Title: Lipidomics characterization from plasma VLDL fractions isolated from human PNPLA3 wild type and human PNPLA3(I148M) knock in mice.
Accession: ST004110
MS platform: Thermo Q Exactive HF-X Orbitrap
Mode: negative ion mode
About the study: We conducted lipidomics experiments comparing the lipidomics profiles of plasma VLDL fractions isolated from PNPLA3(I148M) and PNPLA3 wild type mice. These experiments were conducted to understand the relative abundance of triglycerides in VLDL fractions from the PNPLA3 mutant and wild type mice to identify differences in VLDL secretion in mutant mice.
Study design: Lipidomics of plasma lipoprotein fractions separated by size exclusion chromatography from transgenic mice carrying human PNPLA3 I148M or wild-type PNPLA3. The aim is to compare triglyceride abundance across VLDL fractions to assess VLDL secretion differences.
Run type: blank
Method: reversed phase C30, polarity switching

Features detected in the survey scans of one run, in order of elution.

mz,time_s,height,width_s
454.4357,1116,1.2e5,22
705.7142,1116,1.1e5,14
709.6743,1116,9.8e4,10
472.9112,1116,8.9e4,5
427.1565,1116,8.6e4,5
514.9218,1117,1.4e5,39
602.8533,1117,1.2e5,9
238.0079,1117,1.1e5,10
577.5573,1117,1.0e5,9
294.1793,1117,1.0e5,16
371.1684,1117,1.0e5,16
399.9602,1117,8.8e4,13
641.4606,1118,2.3e5,31
538.9266,1118,1.7e5,46
301.1153,1118,1.3e5,12
588.8361,1118,1.2e5,8
246.9776,1118,1.2e5,49
249.1742,1118,1.0e5,10
727.6006,1118,9.3e4,12
467.9479,1118,9.2e4,10
348.8700,1118,2.1e5,11
248.8283,1118,1.6e5,60
243.0605,1118,1.4e5,28
682.6437,1118,1.3e5,9
204.9700,1118,1.2e5,27
471.9432,1118,1.1e5,132
756.9459,1118,9.1e4,9
357.1167,1119,1.4e5,7
666.6519,1119,1.2e5,9
556.8713,1119,1.0e5,10
200.9190,1120,1.5e5,25
763.7565,1120,1.1e5,10
708.6972,1121,1.4e5,23
497.4855,1122,1.5e5,84
203.0600,1122,1.3e5,19
593.4584,1122,1.3e5,11
346.9973,1122,1.1e5,5
1305.9529,1122,9.7e4,13
301.5245,1122,8.9e4,9
594.9639,1123,2.0e5,88
221.9994,1123,1.5e5,27
372.1274,1123,1.2e5,5
612.5387,1123,1.1e5,10
513.4793,1123,9.3e4,12
317.0968,1124,1.4e5,21
428.1015,1124,1.3e5,8
584.8412,1124,1.1e5,6
550.9456,1124,1.1e5,7
456.8981,1124,1.3e5,25
229.0507,1125,1.5e5,12
301.1154,1125,1.4e5,17
525.5139,1125,1.2e5,9
617.5623,1125,1.1e5,11
224.9985,1125,9.7e4,5
637.5945,1126,1.4e5,8
638.6208,1126,1.3e5,17
534.9305,1126,1.2e5,7
544.9677,1126,1.0e5,14
504.8773,1126,1.0e5,13
737.5824,1126,9.6e4,8
719.6487,1127,1.5e5,8
607.5245,1127,1.2e5,14
331.1127,1128,1.2e5,10
396.8917,1128,1.1e5,8
508.8688,1129,1.2e5,21
232.9318,1129,1.0e5,19
371.1688,1129,1.0e5,4
541.5096,1130,2.1e5,66
577.5570,1130,1.5e5,12
456.8983,1130,1.4e5,17
744.9556,1130,1.2e5,9
719.7300,1130,1.2e5,4
763.6058,1130,1.2e5,18
281.9863,1130,1.2e5,6
522.9104,1130,1.0e5,7
427.1568,1130,9.0e4,9
1065.9961,1131,1.4e5,40
1013.8787,1131,1.3e5,6
1767.9535,1131,1.2e5,14
807.7813,1131,1.1e5,17
568.5012,1131,1.1e5,16
228.9638,1131,9.8e4,8
610.5674,1131,2.0e5,11
280.0899,1131,1.6e5,23
586.8380,1131,1.4e5,31
509.4399,1131,1.3e5,49
781.6143,1131,1.1e5,6
238.0078,1131,1.1e5,12
599.5516,1132,1.2e5,23
440.4194,1132,1.1e5,17
753.5857,1133,1.1e5,7
292.0902,1133,9.2e4,16
345.9828,1133,8.7e4,8
644.9610,1134,1.8e5,23
506.8721,1134,1.4e5,49
565.5212,1134,1.2e5,20
346.9970,1134,1.1e5,9
236.9298,1135,1.2e5,15
508.8941,1135,1.2e5,36
294.9534,1136,1.6e5,22
